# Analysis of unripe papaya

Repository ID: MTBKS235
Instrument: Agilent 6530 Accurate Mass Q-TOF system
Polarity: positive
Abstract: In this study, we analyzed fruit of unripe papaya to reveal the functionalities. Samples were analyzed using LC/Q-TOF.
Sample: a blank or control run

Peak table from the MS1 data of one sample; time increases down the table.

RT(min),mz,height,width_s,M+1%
30.46,158.966,1.8e3,3,-
30.47,163.131,1.7e3,12,-
30.47,228.196,1.6e3,16,-
30.50,185.098,1.4e3,2,-
30.53,630.477,1.8e3,23,-
30.55,185.101,1.3e3,2,-
30.55,352.306,1.4e3,9,-
30.57,586.451,2.3e3,26,-
30.58,228.195,1.6e3,1,-
30.58,396.331,1.9e3,14,-
30.61,158.080,1.6e3,16,-
30.62,467.360,2.4e3,3,-
30.62,274.273,1.3e3,14,-
30.64,130.159,1.5e3,2,-
30.64,617.467,1.4e3,12,-
30.65,158.968,2.0e3,14,-
30.65,185.096,1.6e3,8,-
30.66,140.961,1.4e3,6,-
30.67,228.195,1.5e3,8,-
30.67,352.307,1.2e3,4,-
30.67,486.388,2.2e3,7,-
30.67,924.016,2.1e3,10,-
30.69,163.131,1.8e3,20,-
30.69,182.970,1.5e3,3,-
30.71,543.426,1.2e3,18,-
30.73,185.092,1.3e3,3,-
30.74,158.153,1.5e3,22,-
30.74,424.320,1.3e3,2,-
30.75,308.279,1.4e3,6,-
30.75,304.298,1.2e3,4,-
30.75,158.080,1.4e3,5,-
30.76,924.014,2.5e3,13,-
30.77,442.363,2.0e3,7,-
30.77,228.196,1.7e3,13,-
30.81,498.401,2.4e3,7,-
30.81,231.194,1.2e3,3,-
30.84,182.966,1.7e3,4,-
30.84,408.308,1.7e3,20,-
30.87,401.288,1.7e3,5,-
30.87,398.337,1.7e3,4,-
30.87,748.038,1.5e3,22,-
30.88,158.153,1.2e3,9,-
30.89,308.278,1.7e3,2,-
30.90,230.246,1.7e3,11,-
30.90,130.161,1.4e3,2,-
30.92,274.272,1.3e3,1,-
30.93,182.966,1.9e3,5,-
30.93,185.100,1.4e3,3,-
30.94,158.968,1.8e3,14,-
30.94,694.139,1.6e3,22,-
30.94,408.306,1.3e3,3,-
30.94,218.211,1.3e3,4,-
30.96,357.260,1.6e3,4,-
30.97,274.273,1.2e3,5,-
30.98,81.938,1.5e3,36,-
30.98,529.412,1.2e3,19,-
30.99,163.133,1.5e3,3,-
30.99,313.235,1.8e3,6,-
30.99,357.264,1.4e3,4,-
31.01,144.981,1.4e3,27,-
31.02,228.198,1.7e3,6,-
31.03,408.309,1.8e3,20,-
31.03,748.037,1.4e3,22,-
31.04,185.095,1.5e3,5,-
31.05,379.303,1.3e3,8,-
31.05,477.301,1.2e3,4,-
31.06,182.964,1.9e3,5,-
31.06,248.229,2.0e3,6,-
31.08,573.440,1.2e3,8,-
31.08,107.072,1.5e3,6,-
31.11,182.967,1.5e3,2,-
31.12,158.966,1.7e3,4,-
31.13,163.129,1.5e3,9,-
31.13,397.335,1.3e3,7,-
31.14,228.195,1.6e3,7,-
31.14,185.096,1.4e3,5,-
31.16,274.272,1.4e3,9,-
31.17,158.081,1.4e3,28,-
31.18,182.966,1.5e3,4,-
31.19,327.078,1.4e3,11,-
31.19,158.967,1.3e3,10,-
31.20,228.196,1.8e3,13,-
31.21,372.345,1.9e3,5,-
31.21,485.390,1.2e3,1,-
31.23,182.962,1.6e3,2,-
31.25,218.212,1.4e3,7,-
31.26,408.307,1.8e3,1,-
31.27,349.293,1.2e3,11,-
31.28,848.513,1.3e3,8,-
31.28,397.333,1.3e3,23,-
31.28,688.518,1.7e3,26,-
31.29,322.295,1.7e3,8,-
31.29,408.305,1.3e3,2,-
31.31,185.099,1.4e3,3,-
31.31,485.386,1.3e3,13,-
31.31,748.039,1.3e3,3,-
31.32,454.369,1.8e3,3,-
31.33,185.094,1.7e3,3,-
31.36,291.252,1.8e3,11,-
31.36,158.153,1.5e3,35,-
31.36,158.082,1.5e3,7,-
31.37,163.131,1.7e3,18,-
31.37,158.967,1.6e3,7,-
31.38,182.965,1.7e3,10,-
31.38,349.294,1.5e3,14,-
31.39,804.488,1.9e3,7,45
31.39,274.273,1.3e3,9,-
31.40,335.277,1.9e3,9,-
31.40,102.089,1.2e3,3,-
31.43,247.225,1.8e3,3,-
31.43,158.081,1.6e3,5,-
31.43,391.284,1.2e3,11,-
31.45,247.227,1.7e3,4,-
31.47,305.270,1.8e3,12,-
31.48,158.965,1.4e3,2,-
31.48,748.037,1.4e3,19,-
31.48,223.986,1.2e3,1,-
31.49,228.195,1.9e3,14,-
31.49,305.267,2.2e3,17,-
31.49,760.462,1.5e3,7,56
31.50,182.966,1.5e3,5,-
31.51,410.346,2.3e3,10,-
31.52,322.294,2.5e3,24,-
31.52,308.279,2.1e3,4,-
31.53,335.275,1.4e3,2,-
31.54,408.309,1.6e3,21,-
31.54,158.081,1.5e3,9,-
31.55,441.360,1.2e3,17,-
31.55,644.493,2.0e3,23,-
31.56,694.140,1.8e3,22,-
31.56,305.272,1.6e3,2,-
31.56,274.272,1.5e3,6,-
31.57,349.295,1.3e3,8,-
31.58,158.965,1.3e3,3,-
31.60,716.437,1.4e3,6,-
31.60,182.966,1.4e3,6,-
31.61,556.440,1.3e3,7,-
31.61,230.248,1.6e3,16,-
31.62,228.196,2.1e3,4,-
31.62,185.098,1.3e3,2,-
31.63,291.253,1.5e3,12,-
31.63,158.968,1.2e3,4,-
31.66,600.466,2.3e3,12,-
31.66,182.963,1.6e3,2,-
31.66,305.271,1.5e3,3,-
31.67,694.141,1.5e3,6,-
31.67,408.306,1.6e3,5,-
31.68,308.280,1.9e3,11,-
31.68,335.278,1.5e3,15,-
31.69,158.152,1.3e3,4,-
31.70,278.268,1.8e3,14,-
31.71,274.273,1.5e3,8,-
31.73,600.467,2.4e3,26,-
31.77,182.964,1.9e3,31,-
31.78,278.269,1.4e3,1,-
31.78,230.245,1.4e3,3,-
31.78,182.968,1.4e3,2,-
31.79,247.225,1.5e3,4,-
31.79,158.153,1.3e3,17,-
31.80,408.310,1.8e3,15,-
31.80,218.211,1.3e3,10,-
31.80,441.359,1.2e3,13,-
31.81,277.179,1.5e3,3,-
31.81,291.251,1.3e3,22,-
31.82,158.966,1.5e3,15,-
31.83,924.015,2.5e3,21,-
31.83,239.130,2.3e3,1,-
31.84,230.248,1.4e3,3,-
31.85,163.131,1.9e3,28,-
31.86,228.194,1.8e3,5,-
31.87,308.277,1.6e3,3,-
31.87,193.145,1.3e3,11,-
31.88,335.279,1.4e3,16,-
31.92,247.228,1.2e3,9,-
31.94,163.128,2.0e3,9,-
31.96,335.276,1.8e3,9,-
31.97,410.347,1.3e3,15,-
31.98,102.087,1.3e3,3,-
31.99,274.272,1.6e3,9,-
31.99,748.036,1.4e3,21,-
31.99,185.097,1.6e3,2,-
32.00,228.196,1.9e3,31,-
32.02,396.335,2.5e3,2,36
32.02,185.105,1.4e3,2,-
32.02,391.285,1.4e3,26,-
32.03,158.152,1.2e3,4,-
32.04,259.191,2.0e3,2,-
32.07,261.241,2.0e3,17,-
32.07,259.188,1.3e3,4,-
32.08,284.330,2.3e3,14,-
32.08,352.308,2.2e3,2,-
32.08,122.964,1.3e3,9,-
32.09,163.130,2.2e3,7,-
32.10,352.305,2.3e3,5,-
32.10,163.126,1.8e3,2,-
32.10,308.278,1.5e3,10,-
32.11,371.102,1.5e3,9,-
32.11,158.153,1.3e3,10,-
32.12,247.226,1.4e3,8,-
32.12,185.096,1.8e3,7,-
